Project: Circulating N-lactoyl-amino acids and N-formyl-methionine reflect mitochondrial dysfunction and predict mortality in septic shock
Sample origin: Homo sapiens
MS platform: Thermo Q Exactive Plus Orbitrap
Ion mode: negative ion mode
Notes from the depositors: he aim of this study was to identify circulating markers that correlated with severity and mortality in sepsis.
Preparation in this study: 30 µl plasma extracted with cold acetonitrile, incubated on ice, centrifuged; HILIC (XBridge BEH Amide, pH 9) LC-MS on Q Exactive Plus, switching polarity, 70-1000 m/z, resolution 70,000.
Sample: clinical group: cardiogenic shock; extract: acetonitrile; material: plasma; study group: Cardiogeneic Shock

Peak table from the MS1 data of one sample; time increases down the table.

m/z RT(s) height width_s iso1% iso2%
223.134 88 1.5e5 5 - -
209.155 88 1.2e5 5 - -
313.120 88 1.1e5 15 - -
577.484 88 1.0e5 8 - -
181.992 90 7.7e5 8 - -
243.197 90 5.4e5 12 - -
200.039 90 3.7e5 8 - -
142.051 90 3.4e5 7 - -
892.608 90 2.9e5 6 - -
149.134 90 2.4e5 7 - -
230.127 90 2.3e5 6 - -
222.992 90 1.8e5 8 - -
291.197 90 1.7e5 7 - -
309.171 90 1.7e5 12 - -
359.187 90 1.6e5 6 - -
847.560 90 1.3e5 6 - -
223.109 90 1.2e5 6 - -
227.165 90 1.0e5 9 - -
894.622 90 9.7e4 6 - -
255.114 90 9.6e4 6 - -
163.113 90 6.8e4 7 - -
499.234 91 4.6e5 6 - -
236.105 91 4.3e5 7 - -
852.614 91 3.7e5 6 46 27
331.192 91 3.3e5 8 - -
838.561 91 3.1e5 5 34 -
445.333 91 3.0e5 9 39 -
851.594 91 2.7e5 7 - -
826.597 91 2.5e5 6 66 -
257.176 91 2.4e5 6 - -
93.401 91 2.3e5 5 - -
265.181 91 1.6e5 9 - -
591.463 91 1.2e5 9 - -
162.020 91 1.2e5 5 - -
220.147 91 9.4e4 6 - -
826.561 91 8.7e4 6 - -
191.108 92 6.6e5 9 14 -
823.561 92 6.6e5 7 36 -
296.129 92 3.2e5 5 31 -
431.209 92 3.1e5 9 - -
404.208 92 2.4e5 6 - -
790.536 92 2.1e5 6 52 -
750.544 92 2.1e5 6 - -
748.529 92 2.0e5 6 53 -
173.072 92 1.8e5 10 - -
825.579 92 1.7e5 8 - -
152.986 92 1.5e5 9 - -
746.514 92 1.4e5 6 - -
517.390 92 1.1e5 10 - -
140.035 92 9.1e4 7 - -
225.113 92 7.5e4 7 - -
90.010 92 4.9e4 5 - -
844.607 93 7.7e5 9 51 20
230.531 93 7.7e5 8 19 -
799.561 93 7.5e5 8 51 -
762.508 93 7.1e5 6 55 -
155.071 93 6.3e5 8 - -
766.539 93 6.3e5 6 45 14
435.203 93 5.7e5 7 31 -
738.508 93 4.2e5 6 - -
764.523 93 3.7e5 6 42 -
147.118 93 3.2e5 8 - -
181.123 93 2.6e5 10 - -
460.075 93 2.3e5 8 - -
722.514 93 1.8e5 5 - -
830.592 93 1.2e5 5 - -
177.982 93 9.7e4 7 - -
418.187 93 9.5e4 5 - -
197.049 93 8.5e4 10 - -
774.544 93 7.5e4 6 - -
429.301 94 4.3e5 6 33 -
135.056 94 4.2e5 9 - -
801.576 94 3.6e5 9 31 -
284.223 94 3.2e5 6 - -
180.103 94 2.8e5 6 - -
814.561 94 1.8e5 7 59 -
740.523 94 1.8e5 6 - -
90.734 94 1.4e5 7 - -
171.012 94 1.3e5 6 - -
342.265 94 1.2e5 5 - -
257.212 94 9.1e4 6 - -
90.958 94 6.2e4 8 - -
246.075 95 6.2e5 6 21 -
244.539 95 4.6e5 7 24 -
225.125 95 3.3e5 7 - -
280.612 95 3.3e5 7 - -
742.543 95 2.1e5 7 55 -
327.066 95 1.9e5 6 - -
714.509 95 1.9e5 6 - -
790.563 95 1.2e5 6 - -
141.067 95 1.1e5 7 - -
297.055 95 9.9e4 6 - -
244.200 95 9.3e4 10 - -
248.080 95 8.7e4 9 - -
101.025 97 8.3e5 7 - -
194.046 97 7.2e5 5 - -
155.108 97 6.8e5 7 - -
163.077 97 6.1e5 9 14 -
84.951 97 6.0e5 6 - -
163.040 97 5.8e5 3 - -
537.416 97 5.4e5 5 32 -
445.191 97 4.1e5 8 23 -
79.957 97 4.1e5 5 - -
313.239 97 3.4e5 7 18 -
315.254 97 3.1e5 5 - -
199.098 97 2.8e5 6 - -
615.323 97 2.7e5 3 - -
181.087 97 2.3e5 6 - -
431.317 97 2.2e5 6 - -
281.619 97 2.1e5 5 - -
128.035 97 1.9e5 13 - -
137.097 97 1.6e5 5 - -
387.185 97 1.6e5 6 - -
535.401 97 1.6e5 5 - -
410.128 97 1.5e5 3 - -
489.359 97 1.5e5 6 - -
224.971 97 1.3e5 9 - -
461.328 97 1.2e5 5 - -
792.577 97 1.1e5 6 - -
325.202 97 1.0e5 6 - -
327.218 97 9.6e4 6 - -
463.344 97 9.4e4 7 - -
108.022 97 9.4e4 7 - -
465.359 97 8.9e4 5 - -
120.046 97 8.9e4 7 - -
425.255 97 8.7e4 7 - -
309.207 97 8.6e4 12 - -
509.385 97 8.6e4 5 - -
491.375 97 7.3e4 8 - -
177.092 97 7.0e4 7 - -
232.561 97 6.4e4 7 - -
265.075 97 6.2e4 13 - -
203.997 97 5.7e4 7 - -
123.009 97 5.4e4 8 - -
195.066 97 5.4e4 9 - -
108.046 97 4.7e4 6 - -
253.145 98 7.7e5 5 - -
209.119 98 7.5e5 6 - -
759.566 98 6.5e5 6 39 -
453.177 98 6.2e5 5 32 -
173.118 98 6.0e5 18 - -
761.582 98 5.9e5 7 55 13
183.103 98 5.8e5 5 - -
199.134 98 5.2e5 5 - -
251.547 98 5.1e5 5 - -
202.051 98 4.7e5 5 - -
221.082 98 4.7e5 5 - -
509.289 98 4.4e5 5 - -
311.223 98 3.3e5 6 - -
205.135 98 1.9e5 4 - -
169.062 98 1.7e5 6 - -
562.252 98 1.6e5 5 - -
443.175 98 1.5e5 6 - -
127.051 98 1.5e5 6 - -
733.551 98 1.5e5 5 52 -
431.138 98 1.4e5 5 - -
491.117 98 1.4e5 5 - -
251.129 98 1.4e5 5 - -
149.024 98 1.3e5 5 - -
233.067 98 1.3e5 6 - -
457.155 98 1.3e5 5 - -
545.314 98 1.2e5 4 - -
744.568 98 1.2e5 5 - -
287.223 98 1.0e5 8 - -
179.071 98 9.6e4 5 - -
389.271 98 9.4e4 4 - -
476.086 98 8.6e4 6 - -
747.567 98 7.7e4 5 - -
207.103 98 7.1e4 9 - -
182.046 99 8.2e5 12 - -
249.008 99 5.2e5 8 - -
543.157 99 1.9e5 6 - -
285.125 99 1.8e5 18 - -
787.598 99 1.8e5 6 63 -
303.135 99 1.4e5 14 - -
125.036 99 1.2e5 12 - -
259.145 99 1.0e5 12 - -
424.198 99 9.2e4 7 - -
496.072 99 7.7e4 14 - -
424.144 99 6.6e4 6 - -
167.066 99 6.0e4 35 - -
317.151 99 4.5e4 12 - -
423.240 100 2.9e5 7 - -
263.129 100 1.7e5 6 - -
543.298 100 1.7e5 6 29 -
211.059 100 1.3e5 7 - -
222.114 100 1.3e5 5 - -
439.375 100 9.3e4 4 - -
189.056 100 6.3e4 6 - -
178.051 100 6.3e4 6 - -
143.046 100 5.4e4 12 - -
113.036 101 2.7e5 13 - -
426.214 101 1.4e5 12 - -
821.567 101 9.9e4 11 - -
328.232 101 7.2e4 5 - -
650.284 101 6.1e4 6 - -
843.552 101 4.6e4 12 - -
538.352 101 4.5e4 6 - -
529.141 102 3.2e5 6 21 -
605.321 102 2.7e5 5 - -
626.347 102 2.7e5 5 - -
142.095 102 2.7e5 16 - -
565.363 102 2.5e5 6 - -
223.171 102 1.8e5 6 - -
466.146 102 1.4e5 7 - -
209.082 102 1.2e5 5 - -
481.281 102 1.2e5 5 - -
253.135 102 1.2e5 6 - -
366.131 102 1.1e5 7 - -
297.125 102 1.0e5 7 - -
819.552 102 9.3e4 12 - -
644.237 102 6.7e4 5 - -
583.337 104 3.8e5 5 28 74
563.347 104 3.6e5 5 32 -
585.353 104 1.8e5 5 - -
510.253 104 1.5e5 5 - -
568.362 104 1.1e5 5 - -
247.003 104 8.9e4 11 - -
506.325 104 7.0e4 5 - -
143.991 104 4.8e4 13 - -
524.279 105 7.0e5 6 26 -
480.310 105 3.5e5 7 21 -
581.321 105 3.3e5 6 35 -
561.331 105 3.1e5 5 36 -
556.326 105 1.8e5 6 - -
161.914 105 1.5e5 12 - -
449.255 105 1.5e5 5 - -
526.295 105 1.3e5 5 - -
540.331 105 1.3e5 7 - -
225.008 105 8.9e4 11 - -
300.200 105 8.6e4 4 - -
380.146 105 7.4e4 13 - -
245.895 105 6.4e4 8 - -
110.958 105 5.9e4 10 - -
110.976 105 5.2e4 10 - -
328.162 106 8.8e5 6 40 -
500.279 106 6.2e5 6 28 -
243.900 106 1.7e5 10 - -
168.042 106 1.1e5 11 - -
624.389 106 6.6e4 6 - -
90.010 106 4.6e4 51 - -
478.294 107 3.1e5 7 27 -
552.331 107 1.1e5 7 - -
169.018 107 9.4e4 12 - -
427.217 107 5.2e4 12 - -
191.056 108 9.9e4 12 - -
479.111 108 7.1e4 7 - -
257.070 108 4.2e4 13 - -
129.031 110 8.5e5 10 4 -
179.058 110 6.1e5 13 8 -
476.279 110 3.4e5 7 26 -
164.035 110 3.1e5 17 - -
166.015 110 7.4e4 19 - -
162.940 110 6.7e4 12 - -
223.065 110 6.0e4 10 - -
545.316 110 4.2e4 17 - -
114.020 111 6.8e5 12 5 -
117.030 111 2.6e5 11 - -
452.279 111 2.0e5 6 - -
153.019 111 1.3e5 18 - -
240.036 111 6.4e4 8 - -
154.051 111 6.3e4 11 - -
526.315 111 5.4e4 5 - -
281.977 111 5.2e4 19 - -
200.057 111 4.3e4 8 - -
134.007 112 6.5e5 16 8 4
268.998 112 3.2e5 13 8 -
331.061 112 2.6e5 12 14 -
117.071 112 2.3e5 10 - -
80.965 112 1.5e5 12 - -
179.995 112 1.1e5 12 - -
213.044 112 9.1e4 10 - -
139.077 112 8.0e4 24 - -
466.060 112 7.0e4 8 - -
243.992 112 6.1e4 12 - -
218.970 112 5.1e4 7 - -
283.975 112 4.8e4 19 - -
223.985 112 4.3e4 12 - -
130.066 113 2.4e5 14 9 -
133.051 113 9.5e4 10 - -
101.981 113 4.3e4 8 - -
188.072 114 2.9e5 17 13 -
205.044 114 2.2e5 14 12 -
197.118 114 1.7e5 17 - -
239.093 114 1.0e5 18 - -
199.018 114 6.7e4 7 - -
224.988 114 6.0e4 10 - -
213.017 114 4.5e4 10 - -
113.097 116 5.2e5 18 8 -
367.037 116 1.5e5 10 - -
168.981 116 1.4e5 12 - -
132.868 116 1.2e5 12 - -
161.064 116 9.1e4 14 - -
140.969 116 6.2e4 10 - -
211.084 116 6.0e4 14 - -
369.034 116 5.9e4 7 - -
197.043 116 5.6e4 11 - -
181.995 116 4.6e4 11 - -
149.061 117 2.1e5 17 - -
116.072 117 9.4e4 12 - -
176.093 117 7.4e4 11 - -
134.865 117 6.8e4 12 - -
160.041 117 6.0e4 12 - -
230.983 117 4.6e4 8 - -
210.959 118 6.6e4 6 - -
146.082 118 5.8e4 11 - -
562.316 118 5.2e4 18 - -
186.077 118 4.8e4 23 - -
410.129 118 4.5e4 11 - -
134.895 119 5.5e5 14 - -
296.039 119 2.7e5 8 - -
252.070 119 2.6e5 20 13 -
171.103 119 1.7e5 49 - -
242.177 119 1.4e5 20 - -
349.027 119 1.2e5 19 - -
473.261 119 1.1e5 17 26 -
391.286 119 1.1e5 24 - -
298.076 119 9.1e4 18 - -
223.996 119 7.6e4 12 - -
221.067 119 7.0e4 12 - -
445.112 119 6.6e4 7 - -
276.091 119 6.5e4 16 - -
136.991 119 6.2e4 14 - -
606.344 119 5.9e4 19 - -
429.234 119 5.9e4 16 - -
222.023 119 4.7e4 13 - -
200.129 120 2.1e5 25 - -
136.892 120 1.6e5 14 - -
293.065 120 9.0e4 19 - -
189.053 120 6.8e4 11 - -
135.895 120 6.3e4 14 - -
557.282 120 5.9e4 19 - -
233.043 120 5.3e4 11 - -
271.094 120 5.2e4 11 - -
269.020 120 4.8e4 7 - -
141.056 120 4.7e4 17 - -
251.054 122 7.4e4 8 - -
295.044 122 5.5e4 8 - -
179.035 123 2.7e5 19 13 -
125.036 123 2.3e5 16 - -
147.045 123 2.1e5 19 - -
127.077 123 2.0e5 20 - -
163.897 123 1.1e5 6 - -
163.051 123 1.0e5 12 - -
165.894 123 1.0e5 6 - -
412.985 123 9.3e4 6 - -
119.050 123 8.4e4 23 - -
123.050 123 4.2e4 13 - -
151.040 124 6.6e5 20 9 -
605.340 124 2.2e5 19 - -
561.313 124 1.8e5 19 - -
885.550 124 1.4e5 10 - -
447.206 124 1.3e5 22 23 -
689.360 124 1.1e5 19 - -
211.053 124 1.1e5 19 - -
645.334 124 1.0e5 19 33 -
410.987 124 9.4e4 7 - -
548.070 124 6.7e4 5 - -
312.970 124 6.6e4 13 - -
546.072 124 5.6e4 5 - -
667.214 124 5.3e4 7 - -
669.271 124 4.5e4 10 - -
183.066 124 4.4e4 17 - -
632.350 124 4.3e4 16 - -
649.366 125 1.9e5 19 31 -
331.130 125 1.5e5 24 - -
517.287 125 1.5e5 18 28 -
543.298 125 1.4e5 13 54 -
169.850 125 9.4e4 17 - -
197.046 125 8.5e4 16 - -
224.763 125 8.4e4 17 - -
317.099 125 8.2e4 12 - -
290.988 125 7.7e4 11 - -
292.986 125 7.3e4 10 - -
380.000 125 7.0e4 10 - -
178.847 125 6.7e4 13 - -
314.967 125 6.3e4 13 - -
378.002 125 6.3e4 12 - -
669.211 125 5.8e4 6 - -
224.963 125 5.5e4 8 - -
694.395 125 5.4e4 19 - -
715.295 125 5.4e4 11 - -
671.269 125 4.7e4 11 - -
713.297 125 4.6e4 10 - -
225.114 125 4.5e4 23 - -
262.572 125 4.4e4 34 - -
627.242 125 4.2e4 7 - -
300.200 125 4.2e4 22 - -
127.040 126 7.5e5 17 7 -
337.004 126 5.5e5 11 10 93
189.004 126 6.1e4 11 - -
226.961 126 6.0e4 8 - -
177.870 126 6.0e4 10 - -
196.801 126 4.7e4 7 - -
121.025 126 4.6e4 12 - -
547.082 126 4.2e4 7 - -
115.004 128 5.1e5 11 - -
160.843 128 1.4e5 10 - -
411.056 128 1.0e5 14 - -
198.799 128 7.4e4 11 - -
